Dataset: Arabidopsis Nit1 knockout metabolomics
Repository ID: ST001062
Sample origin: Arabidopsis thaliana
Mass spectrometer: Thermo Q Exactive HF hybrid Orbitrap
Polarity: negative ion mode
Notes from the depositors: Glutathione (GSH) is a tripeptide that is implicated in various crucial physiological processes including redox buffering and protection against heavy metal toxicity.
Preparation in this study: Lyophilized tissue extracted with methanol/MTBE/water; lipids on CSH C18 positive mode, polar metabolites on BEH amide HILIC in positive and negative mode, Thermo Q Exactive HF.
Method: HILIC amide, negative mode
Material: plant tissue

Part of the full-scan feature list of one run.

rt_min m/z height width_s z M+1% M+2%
1.97 236.005 7.5e5 11 - - -
1.97 248.922 4.9e5 10 - - -
1.97 324.057 2.9e5 5 - - -
2.03 360.094 6.3e5 5 1 11 -
2.04 145.050 8.2e5 3 - - -
2.06 110.975 8.2e5 18 - - -
2.07 161.913 2.6e6 8 - - -
2.07 151.006 9.2e5 3 - - -
2.07 120.034 5.6e5 5 - - -
2.07 362.073 5.0e5 4 - - -
2.07 415.198 4.2e5 5 - - -
2.07 464.177 3.7e5 2 - - -
2.07 369.094 3.6e5 2 - - -
2.07 345.022 3.4e5 2 - - -
2.07 120.037 3.0e5 4 - - -
2.08 213.078 3.0e5 5 - - -
2.12 430.172 1.1e6 6 1 15 -
2.12 61.396 7.3e5 5 - - -
2.12 398.109 5.0e5 5 - - -
2.13 446.167 6.5e5 5 - - -
2.14 239.092 6.0e5 3 - - -
2.14 299.892 4.3e5 6 - - -
2.14 103.919 3.1e5 6 - - -
2.15 329.088 3.1e5 4 - - -
2.15 193.910 2.9e5 3 - - -
2.15 112.045 1.2e6 5 - - -
2.15 62.587 7.8e5 5 - - -
2.15 112.048 5.4e5 5 - - -
2.15 129.018 4.5e5 5 - - -
2.15 347.081 3.6e5 4 - - -
2.16 431.192 3.6e6 5 - - -
2.18 61.984 2.7e6 2 - - -
2.18 147.029 1.2e6 10 - - -
2.18 816.503 3.6e5 4 1 48 -
2.19 346.078 2.5e6 5 - - -
2.19 61.396 7.1e5 9 - - -
2.19 587.246 1.3e6 5 1 28 -
2.19 359.078 8.4e5 5 - - -
2.19 303.887 4.8e5 2 - - -
2.19 415.198 3.8e5 3 - - -
2.20 248.894 2.2e6 6 - - -
2.20 161.884 1.3e6 5 - - -
2.20 250.892 1.1e6 5 - - -
2.21 186.905 3.0e6 12 - - -
2.21 159.886 2.5e6 4 - - -
2.21 188.903 1.3e6 6 - - -
2.21 61.396 7.6e5 3 - - -
2.22 89.023 7.0e5 3 - - -
2.23 304.245 2.8e5 5 - - -
2.25 87.008 1.5e6 9 - - -
2.25 237.036 1.5e6 14 - - -
2.25 446.167 9.0e5 5 - - -
2.25 410.167 6.7e5 3 - - -
2.25 381.083 6.6e5 2 - - -
2.25 444.078 5.4e5 3 - - -
2.25 383.074 4.0e5 3 - - -
2.26 174.040 3.1e6 14 - - -
2.27 61.580 7.3e5 5 - - -
2.27 62.397 6.7e5 6 - - -
2.30 61.581 6.1e5 2 - - -
2.31 84.008 6.7e5 14 - - -
2.31 326.109 4.8e5 2 - - -
2.33 62.585 9.1e5 11 - - -
2.34 61.724 4.2e5 5 - - -
2.34 62.251 3.8e5 5 - - -
2.35 448.110 1.6e6 9 - - -
2.35 446.167 9.6e5 3 - - -
2.35 364.115 5.0e5 6 - - -
2.35 412.082 4.5e5 4 - - -
2.36 304.079 4.4e6 3 - - -
2.36 424.137 2.3e6 4 1 25 -
2.36 263.016 1.8e6 22 - - -
2.36 265.912 1.5e6 3 - - -
2.36 182.045 1.5e6 3 - - -
2.36 162.913 7.7e5 3 - - -
2.36 273.008 6.7e5 2 - - -
2.36 442.093 4.5e5 4 - - -
2.36 144.922 4.5e5 9 - - -
2.37 61.397 8.7e5 7 - - -
2.37 103.919 7.8e5 6 - - -
2.37 293.167 7.2e5 3 - - -
2.37 286.897 7.0e5 13 - - -
2.39 434.142 1.1e6 2 - - -
2.39 308.009 8.2e5 2 - - -
2.39 200.020 6.8e5 2 - - -
2.39 305.082 4.3e5 4 - - -
2.40 815.500 4.8e5 8 - - -
2.42 242.899 5.1e5 2 - - -
2.45 61.395 1.5e6 5 - - -
2.47 269.907 2.5e6 6 - - -
2.47 432.155 1.0e6 5 - - -
2.47 175.024 8.0e5 5 - - -
2.47 282.902 7.0e5 3 - - -
2.48 173.008 5.8e5 4 - - -
2.48 429.064 5.1e5 4 - - -
2.50 61.984 4.4e6 3 - - -
2.50 200.020 9.7e5 6 - - -
2.50 303.887 6.7e5 4 - - -
2.50 482.142 5.6e5 2 - - -
2.50 163.043 5.0e5 2 - - -
2.52 162.913 7.9e5 9 - - -
2.57 425.069 1.8e6 12 - - -
2.57 346.078 1.3e6 5 - - -
2.57 159.886 7.1e5 5 - - -
2.57 116.927 6.7e5 4 - - -
2.58 415.100 2.0e6 6 - - -
2.58 431.193 2.9e5 4 - - -
2.59 61.395 1.7e6 12 - - -
2.59 195.052 1.3e6 4 - - -
2.59 303.887 1.2e6 5 - - -
2.59 359.037 3.0e5 4 - - -
2.60 282.902 6.5e5 5 - - -
2.60 247.892 5.0e5 7 - - -
2.62 432.188 2.4e6 4 1 25 -
2.63 420.152 1.6e6 4 - - -
2.63 362.073 1.1e6 7 - - -
2.63 61.590 2.8e5 5 - - -
2.67 446.167 1.2e6 14 - - -
2.67 63.992 2.8e5 4 - - -
2.70 197.906 3.2e5 15 - - -
2.72 100.932 7.1e5 3 - - -
2.73 396.105 1.2e6 6 - - -
2.73 162.913 6.1e5 8 - - -
2.74 62.399 6.4e5 13 - - -
2.74 62.388 3.0e5 8 - - -
2.77 61.395 1.6e6 4 - - -
2.77 110.975 7.8e5 4 - - -
2.77 193.910 5.5e5 7 - - -
2.77 231.943 3.2e5 6 - - -
2.80 324.057 2.9e6 8 - - -
2.80 415.049 1.9e6 5 - - -
2.80 103.919 1.4e6 24 - - -
2.80 425.069 1.3e6 7 - - -
2.80 265.912 1.1e6 4 - - -
2.80 337.130 7.3e5 6 - - -
2.80 116.927 3.2e5 4 - - -
2.81 173.008 3.3e5 9 - - -
2.81 286.897 3.3e5 4 - - -
2.83 61.395 1.9e6 6 - - -
2.83 62.588 1.9e6 6 - - -
2.84 62.587 2.0e6 10 - - -
2.87 62.388 3.1e5 7 - - -
2.88 61.853 2.9e6 4 - - -
2.88 112.027 1.3e6 7 - - -
2.88 217.035 7.5e5 2 - - -
2.88 215.092 3.6e5 2 - - -
2.89 362.073 6.5e5 4 - - -
2.89 464.105 5.9e5 5 - - -
2.89 116.927 3.6e5 4 - - -
2.89 159.886 3.6e5 7 - - -
2.89 61.590 3.0e5 3 - - -
2.91 290.063 5.8e5 3 - - -
2.93 385.114 3.0e6 6 - - -
2.93 112.030 7.4e5 7 - - -
2.93 448.284 6.2e5 7 - - -
2.94 304.245 3.6e5 2 - - -
2.98 62.388 2.9e5 3 - - -
2.99 162.939 2.0e6 3 - - -
2.99 642.206 9.6e5 3 - - -
2.99 582.184 8.3e5 7 - - -
2.99 290.063 7.2e5 4 - - -
3.00 61.395 2.0e6 3 - - -
3.00 182.045 6.4e5 2 - - -
3.00 61.590 5.1e5 5 - - -
3.01 362.073 6.9e5 7 - - -
3.01 193.910 6.2e5 3 - - -
3.02 62.399 6.9e5 9 - - -
3.05 213.916 2.1e6 3 - - -
3.05 186.905 1.3e6 5 - - -
3.05 425.069 8.6e5 3 - - -
3.05 182.045 6.7e5 2 - - -
3.05 112.046 3.8e5 5 - - -
3.06 188.903 7.6e5 7 - - -
3.06 149.912 7.5e5 7 - - -
3.06 116.927 7.4e5 7 - - -
3.06 162.913 7.0e5 5 - - -
3.06 60.474 3.6e5 16 - - -
3.06 159.029 3.2e5 4 - - -
3.07 62.587 2.1e6 13 - - -
3.07 450.187 1.6e6 3 - - -
3.07 115.920 6.3e5 4 - - -
3.08 229.081 8.0e5 3 - - -
3.08 237.140 7.5e5 2 - - -
3.09 381.119 6.5e5 3 - - -
3.10 269.907 3.2e6 6 - - -
3.10 560.275 2.5e6 3 - - -
3.10 303.887 1.3e6 7 - - -
3.10 282.902 1.1e6 3 - - -
3.10 247.892 7.6e5 2 - - -
3.10 100.932 7.6e5 5 - - -
3.10 144.922 3.6e5 9 - - -
3.11 265.912 1.0e6 9 - - -
3.12 240.036 1.6e6 8 - - -
3.12 149.912 7.9e5 4 - - -
3.12 200.020 3.7e5 5 - - -
3.14 61.395 2.2e6 11 - - -
3.14 212.075 9.6e5 3 - - -
3.15 62.388 3.5e5 4 - - -
3.18 211.024 4.3e6 5 - - -
3.18 203.019 1.2e6 3 - - -
